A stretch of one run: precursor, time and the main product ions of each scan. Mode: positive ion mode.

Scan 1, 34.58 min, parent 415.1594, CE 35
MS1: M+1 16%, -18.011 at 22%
{"mzs": [167.0891, 191.0244, 220.8057, 257.1198, 275.1357, 329.3611, 349.1353, 351.1788, 357.3875, 369.2057, 370.1151, 379.1421, 387.1396, 397.2824], "intensities": [51, 10, 8, 11, 9, 15, 11, 17, 7, 8, 8, 21, 31, 100]}

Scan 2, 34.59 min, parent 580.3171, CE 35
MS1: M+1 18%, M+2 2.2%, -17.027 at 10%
{"mzs": [401.1683, 563.0353], "intensities": [100, 4]}

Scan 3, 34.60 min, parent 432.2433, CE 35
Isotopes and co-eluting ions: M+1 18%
{"mzs": [253.0676], "intensities": [100]}

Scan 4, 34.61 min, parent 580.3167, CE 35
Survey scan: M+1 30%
{"mzs": [401.2418, 563.0182], "intensities": [100, 4]}

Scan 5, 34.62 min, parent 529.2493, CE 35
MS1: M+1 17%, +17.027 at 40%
{"mzs": [188.1162, 191.1749, 205.0564, 209.0506, 349.1177, 353.2320, 367.1366, 414.1125, 445.2072, 485.1959, 493.2072, 510.7261, 511.3660, 519.8421], "intensities": [55, 67, 91, 58, 41, 42, 41, 40, 65, 29, 29, 59, 100, 32]}

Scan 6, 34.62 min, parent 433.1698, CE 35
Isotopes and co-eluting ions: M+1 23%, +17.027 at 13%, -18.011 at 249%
{"mzs": [253.0810, 254.0418, 415.0944], "intensities": [100, 8, 4]}

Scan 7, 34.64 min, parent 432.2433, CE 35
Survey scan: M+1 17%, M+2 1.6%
{"mzs": [253.0742], "intensities": [100]}

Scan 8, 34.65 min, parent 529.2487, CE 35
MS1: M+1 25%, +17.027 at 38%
{"mzs": [173.0868, 191.2449, 209.1328, 240.9588, 353.1799, 367.0895, 409.0838, 427.1399, 444.9488, 485.1564, 492.8837, 511.1572, 515.0285, 520.6804], "intensities": [17, 18, 64, 13, 29, 39, 12, 26, 19, 15, 12, 100, 11, 43]}

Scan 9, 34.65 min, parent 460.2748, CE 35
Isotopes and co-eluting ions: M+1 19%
{"mzs": [253.1155], "intensities": [100]}

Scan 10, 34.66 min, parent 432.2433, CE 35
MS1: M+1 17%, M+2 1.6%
{"mzs": [253.0610, 254.1025, 271.0764, 349.1331, 387.1137, 389.1173, 397.2036, 415.3158], "intensities": [58, 100, 9, 7, 3, 4, 5, 12]}

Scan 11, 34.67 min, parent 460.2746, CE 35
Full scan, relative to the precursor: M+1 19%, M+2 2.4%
{"mzs": [253.1585], "intensities": [100]}

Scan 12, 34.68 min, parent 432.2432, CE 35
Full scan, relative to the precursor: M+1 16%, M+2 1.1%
{"mzs": [253.1440, 254.1821, 271.1532, 349.0962, 415.0444], "intensities": [79, 100, 8, 6, 8]}

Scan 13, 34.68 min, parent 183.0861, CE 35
{"mzs": [68.9756, 98.8996, 110.9289, 129.0198, 141.9680, 147.0399, 165.0032], "intensities": [3, 3, 3, 9, 5, 56, 100]}

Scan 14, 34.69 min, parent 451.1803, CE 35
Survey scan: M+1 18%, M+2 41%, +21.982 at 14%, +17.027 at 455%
{"mzs": [157.9877, 166.9747, 167.8972, 169.1613, 204.1151, 272.0431, 290.0683, 331.1336, 398.2592, 408.4464, 416.3285, 417.4198, 434.1067, 435.2380], "intensities": [13, 29, 13, 10, 56, 24, 66, 14, 10, 13, 11, 21, 25, 100]}

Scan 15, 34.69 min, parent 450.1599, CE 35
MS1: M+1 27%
{"mzs": [167.0898, 235.0107, 287.1277, 288.1189, 321.1692, 397.0942, 432.1355], "intensities": [100, 3, 5, 14, 6, 6, 6]}

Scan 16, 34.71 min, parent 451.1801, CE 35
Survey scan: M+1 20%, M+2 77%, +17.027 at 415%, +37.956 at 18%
{"mzs": [148.9794, 157.9185, 167.0444, 168.0283, 204.1936, 271.9940, 289.2134, 290.1591, 291.3253, 391.3606, 392.2689, 416.7199, 434.2306, 435.3122], "intensities": [7, 9, 8, 10, 38, 31, 15, 45, 9, 15, 11, 14, 30, 100]}

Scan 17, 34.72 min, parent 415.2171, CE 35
{"mzs": [139.0318, 167.0746, 229.0262, 230.8433, 253.1265, 259.0922, 275.1257, 339.3143, 351.1505, 357.2688, 379.1222, 387.2169, 396.4095, 397.1972], "intensities": [14, 52, 15, 12, 13, 12, 13, 36, 13, 21, 31, 37, 14, 100]}

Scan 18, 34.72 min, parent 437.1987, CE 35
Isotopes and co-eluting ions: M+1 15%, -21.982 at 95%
{"mzs": [275.0938, 276.2056], "intensities": [100, 3]}

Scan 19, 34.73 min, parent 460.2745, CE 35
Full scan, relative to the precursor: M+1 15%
{"mzs": [147.0163, 253.1608, 254.1357], "intensities": [4, 100, 97]}

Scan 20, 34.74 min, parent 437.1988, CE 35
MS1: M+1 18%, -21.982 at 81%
{"mzs": [275.1872, 276.2787], "intensities": [100, 4]}

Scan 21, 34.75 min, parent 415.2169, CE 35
{"mzs": [149.0965, 167.0541, 203.0680, 231.0761, 245.1230, 253.1018, 256.9830, 275.1951, 295.3100, 339.2221, 357.1751, 379.2192, 387.1754, 397.1765], "intensities": [14, 76, 8, 11, 9, 12, 13, 21, 9, 33, 51, 31, 53, 100]}

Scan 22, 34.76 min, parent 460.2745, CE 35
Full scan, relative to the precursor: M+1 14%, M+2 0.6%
{"mzs": [146.9940, 253.1433, 254.0907], "intensities": [4, 100, 78]}

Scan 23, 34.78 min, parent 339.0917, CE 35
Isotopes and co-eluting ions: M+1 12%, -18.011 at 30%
{"mzs": [162.9679, 213.2254, 261.1680, 279.1093, 283.0755, 290.0657, 291.1740, 293.0879, 295.3090, 303.1047, 307.2603, 311.1016, 320.9911, 329.9060], "intensities": [4, 4, 17, 12, 7, 6, 9, 8, 11, 19, 10, 15, 100, 7]}

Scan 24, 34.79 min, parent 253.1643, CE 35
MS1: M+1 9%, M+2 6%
{"mzs": [88.9434, 102.9375, 132.9759, 147.0131, 165.0684, 177.0327, 191.0123, 206.9628, 209.1283, 221.0047, 235.1053], "intensities": [33, 76, 98, 100, 10, 38, 4, 6, 11, 6, 12]}

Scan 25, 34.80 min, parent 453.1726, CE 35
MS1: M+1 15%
{"mzs": [181.0505, 272.0548, 289.8622, 291.1130, 367.2777, 371.4345, 381.8884, 389.0784, 392.9192, 398.1870, 408.1483, 411.3032, 417.1753, 435.2224], "intensities": [4, 9, 17, 100, 7, 10, 4, 5, 18, 5, 4, 5, 9, 38]}

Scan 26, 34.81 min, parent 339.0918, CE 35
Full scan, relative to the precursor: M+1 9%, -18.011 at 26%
{"mzs": [163.9506, 210.7922, 251.2403, 261.0157, 263.1593, 279.1531, 283.0324, 291.0433, 297.2094, 303.2843, 307.1037, 311.2845, 321.0849, 322.2055], "intensities": [5, 4, 5, 13, 11, 21, 6, 7, 7, 19, 24, 7, 100, 10]}

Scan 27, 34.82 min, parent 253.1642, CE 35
{"mzs": [88.9541, 102.9115, 132.9360, 146.9997, 165.0115, 176.9995, 190.9116, 209.1395, 221.0164, 235.0946], "intensities": [37, 95, 99, 100, 13, 36, 3, 18, 7, 6]}

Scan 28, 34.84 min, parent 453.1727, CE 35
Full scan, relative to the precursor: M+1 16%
{"mzs": [204.2438, 227.1154, 287.2938, 290.2078, 291.1566, 292.1015, 320.0753, 333.3130, 393.3350, 398.2736, 407.2796, 411.2874, 417.4929, 435.1098], "intensities": [12, 7, 6, 10, 100, 9, 6, 6, 14, 7, 14, 26, 7, 51]}

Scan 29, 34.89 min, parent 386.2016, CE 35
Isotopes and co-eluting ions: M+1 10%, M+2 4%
{"mzs": [210.9963, 263.0640, 268.0578, 269.1420, 295.2751, 305.0684, 315.0799, 331.2505, 340.8843, 342.0943, 343.2089, 359.2387, 368.1998, 376.8441], "intensities": [55, 26, 89, 79, 77, 57, 31, 91, 58, 47, 100, 94, 45, 41]}

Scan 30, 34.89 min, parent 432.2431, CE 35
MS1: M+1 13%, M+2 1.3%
{"mzs": [253.0761, 254.1800, 255.1090], "intensities": [95, 99, 100]}

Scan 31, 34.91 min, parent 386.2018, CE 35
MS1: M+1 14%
{"mzs": [223.1650, 244.8033, 267.0874, 268.2803, 298.1376, 325.6541, 328.0950, 330.1155, 356.3632, 359.0219, 364.1764, 367.7136, 369.0141, 370.1161], "intensities": [24, 18, 28, 14, 44, 24, 13, 15, 23, 100, 47, 29, 17, 17]}

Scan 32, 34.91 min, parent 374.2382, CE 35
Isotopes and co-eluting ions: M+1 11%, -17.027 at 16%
{"mzs": [166.2168, 194.2022, 305.0542, 318.0308, 320.9209, 331.1895, 346.3236, 347.2464, 357.2290, 359.1709], "intensities": [3, 4, 4, 3, 4, 8, 8, 44, 100, 3]}

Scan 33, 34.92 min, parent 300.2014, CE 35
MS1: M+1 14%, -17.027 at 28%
{"mzs": [219.1111, 223.2559, 229.1282, 237.2154, 238.1634, 254.2758, 259.1943, 267.9861, 272.1631, 273.2028, 283.3435, 286.1793, 290.7047, 298.0363], "intensities": [30, 6, 3, 6, 3, 16, 3, 7, 13, 6, 24, 100, 10, 5]}

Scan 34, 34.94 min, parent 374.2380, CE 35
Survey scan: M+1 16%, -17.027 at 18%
{"mzs": [212.1384, 213.1413, 255.0861, 257.0222, 285.3146, 289.3266, 308.3414, 338.7648, 346.1432, 347.2110, 353.2142, 356.2924, 357.2494, 360.2005], "intensities": [17, 25, 20, 15, 19, 14, 36, 22, 48, 100, 15, 82, 73, 17]}

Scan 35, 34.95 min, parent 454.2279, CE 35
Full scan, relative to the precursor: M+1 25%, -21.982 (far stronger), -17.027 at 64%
{"mzs": [187.8521, 205.9933, 215.0247, 248.9846, 291.0591, 292.1797, 317.1024, 348.2742, 394.2467, 400.9257, 407.9049, 412.2123, 436.2422, 445.0293], "intensities": [7, 39, 8, 32, 15, 35, 8, 11, 15, 12, 15, 35, 100, 15]}

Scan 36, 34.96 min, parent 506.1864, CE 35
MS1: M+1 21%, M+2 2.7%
{"mzs": [272.9469, 321.1904, 326.1821, 327.2307, 338.0713, 338.9011, 344.1262, 357.2313, 383.3390, 397.9547, 446.4415, 470.0220, 488.2727, 489.0600], "intensities": [5, 23, 7, 75, 14, 69, 8, 100, 5, 35, 26, 7, 10, 27]}

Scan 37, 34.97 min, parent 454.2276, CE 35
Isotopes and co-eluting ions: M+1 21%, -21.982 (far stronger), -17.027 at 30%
{"mzs": [153.0467, 219.9237, 248.7957, 266.3149, 274.2449, 292.1633, 315.8715, 320.9167, 394.2583, 410.3864, 412.4760, 418.1052, 418.8785, 436.2729], "intensities": [37, 16, 13, 8, 21, 71, 9, 12, 13, 15, 40, 33, 14, 100]}

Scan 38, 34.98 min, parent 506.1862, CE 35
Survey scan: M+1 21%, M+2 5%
{"mzs": [321.0697, 327.1934, 338.2742, 338.9199, 344.1369, 357.2098, 371.1856, 378.2003, 397.8153, 446.1308, 446.8501, 477.3578, 488.3952, 489.0207], "intensities": [35, 96, 5, 100, 7, 86, 4, 5, 42, 10, 15, 6, 18, 6]}

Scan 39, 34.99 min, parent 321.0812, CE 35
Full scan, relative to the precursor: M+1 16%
{"mzs": [127.1321, 163.0296, 203.0083, 209.2662, 215.1501, 255.2100, 260.3179, 261.0348, 265.0150, 274.8245, 293.0023, 302.3406, 303.0658, 311.6756], "intensities": [18, 33, 30, 14, 12, 17, 8, 18, 15, 26, 26, 16, 100, 54]}

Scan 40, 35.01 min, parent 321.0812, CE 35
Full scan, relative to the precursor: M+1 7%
{"mzs": [96.9720, 145.0531, 162.9374, 203.0109, 204.2007, 229.9383, 250.0633, 259.0740, 272.3414, 275.1118, 276.9654, 290.0265, 291.2816, 303.2186], "intensities": [9, 47, 100, 35, 9, 12, 8, 8, 10, 7, 16, 15, 11, 80]}

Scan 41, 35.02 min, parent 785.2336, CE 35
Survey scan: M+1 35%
{"mzs": [337.0654, 419.3876, 440.1940, 449.3966, 559.3201, 602.1838, 615.2002, 623.2475, 630.2883, 653.1881, 664.6414, 710.1175, 738.7823, 767.3325], "intensities": [30, 44, 31, 38, 40, 45, 38, 31, 66, 96, 71, 33, 33, 100]}

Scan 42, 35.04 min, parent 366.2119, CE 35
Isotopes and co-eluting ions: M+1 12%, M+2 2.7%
{"mzs": [188.7731, 225.2417, 277.2627, 278.2809, 312.9226, 316.0263, 319.9875, 323.2919, 330.3304, 331.3034, 338.9265, 348.1222, 349.1051], "intensities": [11, 13, 19, 56, 25, 19, 53, 8, 11, 16, 16, 100, 62]}

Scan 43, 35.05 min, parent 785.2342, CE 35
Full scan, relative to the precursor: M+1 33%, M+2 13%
{"mzs": [413.1625, 414.8704, 481.4612, 499.1010, 501.0474, 510.9705, 522.0575, 569.4072, 596.8380, 623.0926, 638.0756, 653.2854, 725.1821, 767.0167], "intensities": [32, 41, 33, 48, 30, 19, 20, 25, 19, 71, 37, 17, 79, 100]}

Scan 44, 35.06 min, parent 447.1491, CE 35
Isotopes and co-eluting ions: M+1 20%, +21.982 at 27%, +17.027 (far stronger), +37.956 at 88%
{"mzs": [147.1021, 165.0165, 239.0769, 247.1162, 253.2302, 254.0936, 285.2256, 302.2926, 315.1951, 316.8271, 359.0991, 385.2738, 393.9826, 429.3391], "intensities": [28, 20, 27, 23, 57, 38, 46, 27, 20, 17, 17, 22, 41, 100]}

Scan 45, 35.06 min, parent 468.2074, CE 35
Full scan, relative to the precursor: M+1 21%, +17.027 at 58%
{"mzs": [166.8404, 293.1418, 306.2593, 324.2641, 380.1232, 397.0334, 403.4426, 414.1626, 414.9764, 432.8416, 436.2894, 450.2794, 450.9761, 458.7732], "intensities": [5, 10, 11, 7, 17, 7, 18, 7, 27, 100, 7, 23, 9, 6]}

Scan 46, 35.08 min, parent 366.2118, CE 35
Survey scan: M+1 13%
{"mzs": [132.9739, 150.8750, 204.1066, 216.1484, 278.7384, 284.1487, 294.0429, 312.9466, 320.1296, 331.1652, 348.1798, 349.2177, 352.0105, 357.6973], "intensities": [18, 16, 14, 10, 14, 9, 14, 41, 21, 25, 100, 28, 30, 14]}

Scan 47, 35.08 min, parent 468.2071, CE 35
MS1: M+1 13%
{"mzs": [167.1326, 248.9314, 293.1740, 306.1650, 379.1726, 380.2526, 394.3680, 403.1863, 403.8165, 414.7740, 415.4175, 432.8517, 450.0944, 450.8366], "intensities": [5, 6, 9, 7, 5, 13, 6, 15, 5, 17, 7, 100, 13, 11]}

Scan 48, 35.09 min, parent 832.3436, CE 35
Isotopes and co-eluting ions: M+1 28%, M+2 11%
{"mzs": [304.2697, 355.1859, 356.2957, 382.3322, 387.0888, 412.4794, 414.9679, 632.1551, 648.2358, 674.4618, 677.7973, 719.2946, 724.7317, 814.2622], "intensities": [23, 26, 21, 28, 30, 20, 29, 17, 29, 15, 27, 36, 25, 100]}

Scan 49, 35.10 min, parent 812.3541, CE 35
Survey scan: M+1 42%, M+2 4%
{"mzs": [235.2284, 248.1752, 354.7068, 474.3599, 488.1406, 518.2170, 565.0873, 568.1911, 650.1685, 680.3594, 695.3226, 754.6356, 794.8318, 801.1397], "intensities": [20, 25, 38, 39, 52, 56, 23, 23, 37, 27, 22, 25, 80, 100]}

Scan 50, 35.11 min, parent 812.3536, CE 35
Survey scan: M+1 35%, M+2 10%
{"mzs": [299.0293, 335.0375, 351.3279, 362.0405, 388.2258, 526.0453, 587.0449, 650.4798, 664.9914, 680.2066, 795.2974, 801.0140, 801.6172, 803.5519], "intensities": [49, 21, 54, 88, 36, 26, 19, 69, 31, 77, 32, 100, 22, 20]}

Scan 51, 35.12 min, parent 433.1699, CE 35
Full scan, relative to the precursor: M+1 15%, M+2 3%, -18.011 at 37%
{"mzs": [253.0924, 254.2231, 414.7736], "intensities": [100, 7, 3]}

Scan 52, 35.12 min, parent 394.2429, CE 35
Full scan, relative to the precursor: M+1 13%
{"mzs": [123.1505, 133.0680, 150.9177, 218.0347, 220.1900, 232.1778, 247.0016, 313.0245, 314.1630, 334.1691, 348.1218, 358.2096, 376.2746, 377.3615], "intensities": [42, 47, 38, 30, 60, 79, 30, 98, 42, 40, 76, 50, 100, 47]}

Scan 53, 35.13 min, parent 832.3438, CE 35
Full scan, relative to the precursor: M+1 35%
{"mzs": [267.2255, 297.1799, 604.2039, 612.5916, 617.3896, 648.4603, 650.2993, 652.4943, 665.0502, 701.3890, 707.4684, 743.3098, 796.2410, 814.0278], "intensities": [27, 24, 100, 24, 38, 29, 43, 31, 51, 69, 51, 42, 46, 78]}

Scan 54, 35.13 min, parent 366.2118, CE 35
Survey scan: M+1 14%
{"mzs": [134.0473, 247.1972, 271.1737, 272.9604, 279.1243, 301.1771, 309.1561, 313.3205, 314.1356, 321.0956, 330.8712, 332.0374, 349.1093, 350.1864], "intensities": [27, 11, 7, 6, 17, 8, 6, 6, 52, 9, 17, 13, 100, 27]}

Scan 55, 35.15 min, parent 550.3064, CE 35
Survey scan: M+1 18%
{"mzs": [371.1713], "intensities": [100]}

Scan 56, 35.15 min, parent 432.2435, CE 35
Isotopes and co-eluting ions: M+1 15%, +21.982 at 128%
{"mzs": [253.1962, 414.1497], "intensities": [100, 4]}

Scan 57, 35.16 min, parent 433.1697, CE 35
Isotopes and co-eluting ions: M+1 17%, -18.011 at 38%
{"mzs": [253.0800, 254.1770, 415.3475], "intensities": [100, 14, 8]}

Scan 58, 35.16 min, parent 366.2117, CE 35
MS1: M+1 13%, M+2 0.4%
{"mzs": [133.0781, 134.0535, 168.8218, 228.9486, 230.0118, 247.2325, 276.2270, 283.3095, 306.9824, 314.3172, 331.2960, 332.1939, 349.0531, 350.0960], "intensities": [20, 14, 8, 15, 8, 14, 7, 7, 8, 73, 35, 16, 100, 38]}

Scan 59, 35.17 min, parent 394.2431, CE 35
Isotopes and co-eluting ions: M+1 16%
{"mzs": [123.0783, 133.0699, 135.1195, 151.1665, 168.9808, 214.1208, 232.0997, 295.0091, 301.0322, 313.1044, 348.2643, 359.3351, 376.2064, 377.3188], "intensities": [40, 84, 14, 44, 31, 22, 11, 17, 39, 100, 19, 14, 79, 24]}

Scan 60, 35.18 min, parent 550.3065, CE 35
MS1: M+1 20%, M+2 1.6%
{"mzs": [371.1674], "intensities": [100]}

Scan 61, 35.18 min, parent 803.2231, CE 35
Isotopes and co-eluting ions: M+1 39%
{"mzs": [317.1838, 340.9915, 461.0333, 479.0568, 640.3603, 641.0807, 670.3816, 671.2297, 753.4519, 757.4954], "intensities": [29, 3, 7, 100, 12, 64, 3, 4, 3, 4]}

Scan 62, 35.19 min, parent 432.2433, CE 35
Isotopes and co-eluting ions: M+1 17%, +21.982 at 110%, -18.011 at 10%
{"mzs": [253.0822, 414.2953], "intensities": [100, 13]}

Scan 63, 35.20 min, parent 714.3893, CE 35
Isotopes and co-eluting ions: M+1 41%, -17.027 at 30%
{"mzs": [320.8634, 321.9876, 323.0783, 346.1891, 452.7745, 455.2061, 490.9092, 516.2261, 583.5449, 652.6795, 660.8012, 670.3526, 677.9380, 696.2740], "intensities": [11, 10, 47, 100, 9, 15, 12, 17, 28, 12, 22, 19, 24, 43]}

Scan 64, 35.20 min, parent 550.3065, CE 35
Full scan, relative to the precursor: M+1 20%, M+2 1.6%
{"mzs": [371.1921, 372.2682, 375.1801], "intensities": [100, 29, 5]}

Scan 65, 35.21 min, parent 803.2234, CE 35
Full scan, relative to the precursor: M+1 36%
{"mzs": [317.0833, 359.1761, 479.0261, 622.9158, 640.9415, 658.9975, 785.3899, 788.4739], "intensities": [31, 6, 100, 8, 65, 3, 5, 6]}

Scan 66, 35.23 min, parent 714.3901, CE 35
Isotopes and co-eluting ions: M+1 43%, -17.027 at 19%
{"mzs": [300.1118, 321.9737, 323.3175, 346.1416, 362.4301, 423.9937, 455.1401, 485.0370, 552.0571, 584.2747, 585.4331, 670.6143, 696.1528, 705.5374], "intensities": [11, 6, 10, 100, 6, 7, 7, 8, 9, 10, 7, 9, 18, 9]}

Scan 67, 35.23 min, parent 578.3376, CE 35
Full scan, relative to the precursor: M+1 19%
{"mzs": [371.2036], "intensities": [100]}

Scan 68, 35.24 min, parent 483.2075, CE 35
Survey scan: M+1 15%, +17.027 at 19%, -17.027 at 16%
{"mzs": [338.8545, 399.2807, 429.1004, 447.1956, 465.2843], "intensities": [3, 9, 4, 5, 100]}

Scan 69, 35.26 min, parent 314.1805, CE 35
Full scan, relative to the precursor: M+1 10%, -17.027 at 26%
{"mzs": [297.0604], "intensities": [100]}

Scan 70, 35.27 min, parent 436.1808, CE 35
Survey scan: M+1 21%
{"mzs": [260.3088, 275.1636, 287.3444, 289.3057, 300.7419, 310.3768, 313.0856, 340.2878, 346.1260, 363.9796, 392.2456, 405.6762, 417.9823, 426.7191], "intensities": [7, 78, 5, 10, 7, 5, 4, 4, 7, 6, 100, 12, 41, 13]}

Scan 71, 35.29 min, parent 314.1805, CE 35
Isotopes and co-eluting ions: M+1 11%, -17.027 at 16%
{"mzs": [297.0875], "intensities": [100]}

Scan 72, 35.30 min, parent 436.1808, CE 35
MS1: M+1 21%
{"mzs": [187.1787, 238.8743, 274.2177, 275.2281, 280.1070, 317.8207, 332.2772, 350.1816, 350.8290, 352.0652, 356.0708, 390.1026, 392.2000, 419.1436], "intensities": [12, 22, 19, 100, 12, 11, 11, 16, 12, 13, 12, 14, 75, 18]}

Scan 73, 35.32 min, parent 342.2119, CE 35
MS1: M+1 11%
{"mzs": [279.0483, 297.0465], "intensities": [4, 100]}

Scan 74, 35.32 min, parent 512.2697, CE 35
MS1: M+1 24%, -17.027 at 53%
{"mzs": [253.0823, 260.0297, 264.1382, 286.2317, 333.2430, 350.2595, 356.3829, 368.0831, 380.2113, 383.3913, 466.1484, 467.3781, 468.1572, 494.3905], "intensities": [10, 13, 8, 15, 19, 41, 8, 8, 9, 12, 10, 14, 11, 100]}

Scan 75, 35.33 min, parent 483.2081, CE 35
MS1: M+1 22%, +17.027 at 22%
{"mzs": [399.2797, 447.2463, 465.3080], "intensities": [8, 4, 100]}

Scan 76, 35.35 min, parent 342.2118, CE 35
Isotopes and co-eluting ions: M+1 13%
{"mzs": [279.1339, 297.0784], "intensities": [4, 100]}

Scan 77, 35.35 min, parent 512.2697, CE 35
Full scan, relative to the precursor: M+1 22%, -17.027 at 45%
{"mzs": [306.2248, 347.3703, 349.2856, 350.3057, 367.0848, 383.2230, 407.0421, 428.3197, 437.2235, 468.1285, 476.4196, 491.7827, 494.3256, 495.0970], "intensities": [12, 19, 48, 100, 12, 12, 18, 12, 13, 32, 19, 19, 66, 29]}

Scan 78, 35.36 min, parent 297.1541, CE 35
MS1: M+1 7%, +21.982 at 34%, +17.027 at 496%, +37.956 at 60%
{"mzs": [103.0189, 132.9706, 146.9940, 162.9885, 175.0565, 177.0278, 190.9606, 209.1755, 235.0889, 251.1072, 279.0345], "intensities": [40, 11, 9, 5, 4, 12, 26, 4, 10, 50, 100]}

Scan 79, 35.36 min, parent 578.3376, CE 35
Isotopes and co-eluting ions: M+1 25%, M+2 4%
{"mzs": [371.2026, 372.2350], "intensities": [100, 53]}

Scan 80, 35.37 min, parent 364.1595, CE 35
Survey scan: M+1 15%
{"mzs": [176.9155, 208.0127, 225.9696, 273.7999, 289.9883, 304.0383, 306.2931, 314.1852, 320.3383, 328.2484, 346.3987, 349.2242, 350.7535, 354.0135], "intensities": [11, 8, 23, 12, 30, 29, 33, 15, 62, 18, 100, 8, 34, 12]}

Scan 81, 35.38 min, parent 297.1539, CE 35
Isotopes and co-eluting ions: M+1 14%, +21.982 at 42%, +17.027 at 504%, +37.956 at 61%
{"mzs": [88.9855, 102.9246, 133.0526, 146.9818, 162.9377, 174.9289, 177.0121, 190.9516, 195.1223, 209.0923, 235.0130, 251.0495, 253.1151, 279.1040], "intensities": [4, 39, 11, 11, 5, 6, 12, 26, 5, 5, 11, 51, 3, 100]}

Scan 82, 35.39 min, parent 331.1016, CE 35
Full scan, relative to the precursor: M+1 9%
{"mzs": [169.0273, 211.0212, 235.1055, 265.0306, 277.0464, 294.9743, 313.0292], "intensities": [23, 27, 23, 10, 24, 22, 100]}

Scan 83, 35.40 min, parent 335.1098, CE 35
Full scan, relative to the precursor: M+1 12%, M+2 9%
{"mzs": [233.0149, 245.1329, 277.1305, 285.2241, 286.1025, 289.3303, 291.2233, 299.1740, 316.2459, 317.1211, 318.0738], "intensities": [9, 4, 30, 6, 3, 7, 3, 5, 12, 100, 3]}

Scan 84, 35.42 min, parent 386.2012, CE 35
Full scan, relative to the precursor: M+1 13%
{"mzs": [157.1531, 203.1632, 209.2558, 222.2187, 223.1435, 224.2069, 225.2703, 253.7290, 294.9864, 300.3027, 319.7661, 340.2108, 350.0202, 368.3640], "intensities": [15, 16, 14, 14, 17, 53, 18, 16, 34, 19, 23, 29, 37, 100]}

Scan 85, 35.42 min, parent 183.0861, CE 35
{"mzs": [68.9987, 110.9785, 123.0715, 129.0197, 141.8840, 146.9866, 165.0232], "intensities": [4, 4, 8, 12, 7, 57, 100]}

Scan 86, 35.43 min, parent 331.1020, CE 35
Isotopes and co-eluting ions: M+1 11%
{"mzs": [169.0529, 211.0037, 235.0214, 265.0928, 277.1407, 295.1033, 312.9731], "intensities": [31, 25, 29, 10, 25, 20, 100]}

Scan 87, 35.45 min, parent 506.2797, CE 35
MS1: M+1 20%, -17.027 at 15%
{"mzs": [253.1774, 327.1741], "intensities": [4, 100]}

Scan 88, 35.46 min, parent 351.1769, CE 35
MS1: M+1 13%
{"mzs": [248.1170, 266.0522, 333.1896], "intensities": [21, 100, 7]}

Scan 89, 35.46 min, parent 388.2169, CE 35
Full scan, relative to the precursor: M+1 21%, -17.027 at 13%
{"mzs": [371.0833], "intensities": [100]}

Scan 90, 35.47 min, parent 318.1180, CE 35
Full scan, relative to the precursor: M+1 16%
{"mzs": [138.0328, 139.0588, 155.9970, 261.0857, 300.1754, 300.9704], "intensities": [6, 15, 100, 45, 12, 11]}

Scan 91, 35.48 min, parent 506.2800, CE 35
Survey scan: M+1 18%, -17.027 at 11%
{"mzs": [253.0716, 327.1409], "intensities": [5, 100]}

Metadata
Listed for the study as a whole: Petroselinum crispum, blank sample
Mass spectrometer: LTQ-FT (Thermo Fisher Scientific)
Sample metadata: cultivar: Paramount; organism: Petroselinum crispum; treatment: greenhouse grown, 34S labeled; tissue: shoot
Data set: LC-MS analysis of parsley
